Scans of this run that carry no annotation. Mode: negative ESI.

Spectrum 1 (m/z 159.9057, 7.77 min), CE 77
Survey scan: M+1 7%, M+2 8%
	(159.9056,46)
	(94.9765,2)
	(63.9926,2)
	(61.9885,100)
	(45.9937,2)

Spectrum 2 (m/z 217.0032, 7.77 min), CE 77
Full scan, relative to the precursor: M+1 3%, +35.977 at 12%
	(174.9927,26)
	(146.7959,3)
	(121.8966,3)
	(59.0139,100)

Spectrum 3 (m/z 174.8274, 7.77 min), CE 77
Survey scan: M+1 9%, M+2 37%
	(174.8282,100)
	(79.4074,4)
	(64.4030,4)
	(57.8411,4)

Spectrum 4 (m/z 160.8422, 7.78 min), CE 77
	(160.8425,100)
	(112.9257,1)
	(109.9067,1)
	(61.9885,3)

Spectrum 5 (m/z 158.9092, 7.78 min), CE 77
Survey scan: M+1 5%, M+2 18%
	(158.9093,49)
	(132.9001,5)
	(116.9289,15)
	(114.9498,6)
	(99.9263,7)
	(61.9885,100)

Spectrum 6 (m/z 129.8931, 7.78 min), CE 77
	(129.8932,100)
	(90.1036,3)
	(66.8344,4)
	(56.2204,4)
	(52.5596,4)
	(50.2618,4)
	(41.1853,4)

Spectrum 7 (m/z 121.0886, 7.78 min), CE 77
	(121.0887,100)
	(115.1562,5)
	(52.0260,4)
	(48.0504,5)

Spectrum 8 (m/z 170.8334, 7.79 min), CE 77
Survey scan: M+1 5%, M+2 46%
	(170.8336,100)
	(128.8998,2)
	(110.8810,1)
	(106.0213,1)

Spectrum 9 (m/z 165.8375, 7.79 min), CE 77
	(165.8377,100)
	(68.2854,2)
	(59.4086,2)
	(58.4681,2)
	(51.1635,2)
	(49.0751,2)

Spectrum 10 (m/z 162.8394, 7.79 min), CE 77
	(151.4867,69)
	(91.6160,100)
	(63.3553,84)
	(41.6476,73)

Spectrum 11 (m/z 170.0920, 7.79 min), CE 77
	(170.0922,75)
	(153.0661,100)
	(134.8656,61)
	(72.0094,33)

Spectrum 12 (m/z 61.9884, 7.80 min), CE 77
	(61.9885,100)
	(45.9935,7)

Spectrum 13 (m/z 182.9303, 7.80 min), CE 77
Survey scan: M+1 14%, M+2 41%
	(182.9305,18)
	(61.9885,100)
	(45.9936,3)

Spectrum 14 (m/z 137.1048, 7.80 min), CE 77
	(137.1047,100)
	(99.9262,19)
	(94.9813,6)
	(76.9707,5)
	(53.0689,5)

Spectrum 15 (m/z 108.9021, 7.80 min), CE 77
	(108.9024,100)
	(72.3469,37)
	(53.9036,37)
	(49.3127,36)

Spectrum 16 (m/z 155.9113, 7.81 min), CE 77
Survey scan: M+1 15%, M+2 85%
	(155.9114,53)
	(61.9885,100)
	(45.9935,4)

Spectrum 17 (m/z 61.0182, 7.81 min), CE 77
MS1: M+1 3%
	(61.0182,100)

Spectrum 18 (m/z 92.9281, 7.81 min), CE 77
	(92.9282,100)
	(66.2513,4)
	(52.0187,4)
	(51.1936,5)

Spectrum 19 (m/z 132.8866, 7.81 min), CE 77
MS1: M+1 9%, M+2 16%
	(132.8870,100)
	(74.3280,1)
	(65.7770,1)

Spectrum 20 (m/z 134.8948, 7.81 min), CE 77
	(134.8950,100)
	(105.1072,1)
	(99.9259,14)

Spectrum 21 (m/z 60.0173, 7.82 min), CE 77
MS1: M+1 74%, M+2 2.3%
	(60.0173,100)

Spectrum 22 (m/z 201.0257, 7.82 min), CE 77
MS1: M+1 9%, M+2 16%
	(201.0263,8)
	(157.0365,10)
	(95.5563,5)
	(65.5128,5)
	(63.2497,4)
	(59.5211,5)
	(59.0140,100)
	(55.2094,5)
	(53.6246,5)
	(51.5930,5)
	(51.5678,4)

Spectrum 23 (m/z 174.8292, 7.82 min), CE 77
	(174.8284,100)
	(103.8552,9)
	(76.9706,9)
	(59.9428,10)

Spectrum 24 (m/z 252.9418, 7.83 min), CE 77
	(198.9556,100)
	(149.9067,28)
	(63.1555,27)
	(51.1957,26)

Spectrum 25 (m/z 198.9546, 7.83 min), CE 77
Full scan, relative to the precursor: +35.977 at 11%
	(198.9548,100)
	(180.9447,24)
	(77.6773,6)
	(62.1081,6)
	(48.7666,6)

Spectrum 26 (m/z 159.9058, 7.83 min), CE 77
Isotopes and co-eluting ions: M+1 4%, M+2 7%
	(159.9064,34)
	(68.8018,13)
	(67.1429,14)
	(66.6949,13)
	(66.2585,13)
	(61.9886,100)
	(53.1056,12)
	(40.5700,16)

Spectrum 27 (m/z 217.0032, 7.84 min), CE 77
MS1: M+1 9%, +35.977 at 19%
	(174.9938,29)
	(153.6903,11)
	(138.9787,9)
	(134.7928,11)
	(129.5034,13)
	(59.0139,100)

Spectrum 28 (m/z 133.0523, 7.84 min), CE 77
	(133.0525,100)
	(80.0753,13)
	(40.0418,12)

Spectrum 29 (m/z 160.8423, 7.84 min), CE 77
	(160.8425,100)
	(140.5792,2)
	(120.5134,2)
	(76.5157,2)

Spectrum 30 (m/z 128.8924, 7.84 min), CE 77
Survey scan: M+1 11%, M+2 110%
	(128.8924,100)
	(92.8696,1)
	(73.0697,1)

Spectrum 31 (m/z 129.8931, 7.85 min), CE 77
	(129.8932,100)
	(96.0822,7)
	(91.9994,6)
	(88.0406,9)

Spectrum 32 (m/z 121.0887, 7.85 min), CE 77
	(121.0887,100)
	(76.0398,14)
	(67.0026,9)

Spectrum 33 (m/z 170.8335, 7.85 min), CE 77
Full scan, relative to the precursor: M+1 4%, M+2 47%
	(170.8336,100)
	(128.9007,4)

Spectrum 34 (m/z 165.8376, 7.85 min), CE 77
	(165.8378,100)
	(130.7977,5)
	(59.6530,5)
	(46.9666,5)

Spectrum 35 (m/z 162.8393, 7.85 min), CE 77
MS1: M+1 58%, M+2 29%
	(133.2725,100)
	(93.6567,93)
	(51.9473,83)
	(43.3221,88)

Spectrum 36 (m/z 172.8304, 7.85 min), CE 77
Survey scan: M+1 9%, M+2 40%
	(172.8308,100)
	(154.9477,68)
	(111.0820,23)
	(76.9704,22)
	(44.9992,7)

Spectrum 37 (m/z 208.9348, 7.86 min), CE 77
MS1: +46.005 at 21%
	(144.8809,93)
	(67.9003,100)

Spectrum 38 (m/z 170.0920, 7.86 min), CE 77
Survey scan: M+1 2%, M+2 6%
	(170.0928,61)
	(153.0658,100)
	(138.2789,25)
	(90.3159,26)
	(72.0091,48)
	(63.8144,29)
	(58.7287,24)

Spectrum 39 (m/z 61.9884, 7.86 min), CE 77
	(61.9885,100)
	(45.9935,6)

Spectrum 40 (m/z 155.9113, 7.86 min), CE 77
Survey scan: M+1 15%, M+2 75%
	(155.9115,34)
	(96.9850,3)
	(61.9885,100)
	(45.9934,4)

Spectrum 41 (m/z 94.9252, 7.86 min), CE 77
	(94.9253,100)
	(76.9703,10)

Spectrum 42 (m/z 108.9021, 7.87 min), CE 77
	(108.9022,100)
	(107.9053,37)

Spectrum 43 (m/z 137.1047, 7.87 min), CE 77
	(137.1048,100)
	(99.9259,14)

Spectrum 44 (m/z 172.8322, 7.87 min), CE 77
	(172.8308,100)
	(154.9481,56)
	(143.8459,5)
	(111.0815,15)
	(76.9704,20)
	(45.0226,5)

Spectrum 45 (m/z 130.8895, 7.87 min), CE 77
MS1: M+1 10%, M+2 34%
	(130.8895,100)
	(87.0453,5)
	(80.9882,1)
	(76.8785,1)

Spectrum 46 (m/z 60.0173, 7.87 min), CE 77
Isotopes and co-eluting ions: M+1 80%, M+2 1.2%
	(60.0173,100)

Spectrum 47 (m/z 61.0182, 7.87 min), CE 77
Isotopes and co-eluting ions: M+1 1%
	(61.0182,100)
	(49.5853,1)
	(44.9024,1)

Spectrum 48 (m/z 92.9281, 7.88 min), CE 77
	(92.9282,100)
	(88.7710,7)
	(83.7031,7)
	(46.6305,6)
	(44.3422,6)

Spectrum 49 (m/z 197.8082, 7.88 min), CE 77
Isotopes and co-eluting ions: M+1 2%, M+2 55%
	(197.8082,44)
	(162.8395,100)
	(160.8428,33)
	(99.9310,6)
	(81.0725,5)
	(78.9753,5)

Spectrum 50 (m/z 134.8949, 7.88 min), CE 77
	(134.8953,100)
	(99.9262,12)
	(92.0256,4)
	(46.9875,2)

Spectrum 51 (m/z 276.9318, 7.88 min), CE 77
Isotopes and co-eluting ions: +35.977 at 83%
	(276.9333,57)
	(258.9204,100)
	(85.6272,21)
	(84.2424,21)
	(64.0610,22)

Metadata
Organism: Escherichia coli
Acquired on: Thermo Orbitrap Exploris 240
Sample: material: bacterial cell pellet; strain: clinical isolate; dose: 4x MIC; time: 4 h
Title: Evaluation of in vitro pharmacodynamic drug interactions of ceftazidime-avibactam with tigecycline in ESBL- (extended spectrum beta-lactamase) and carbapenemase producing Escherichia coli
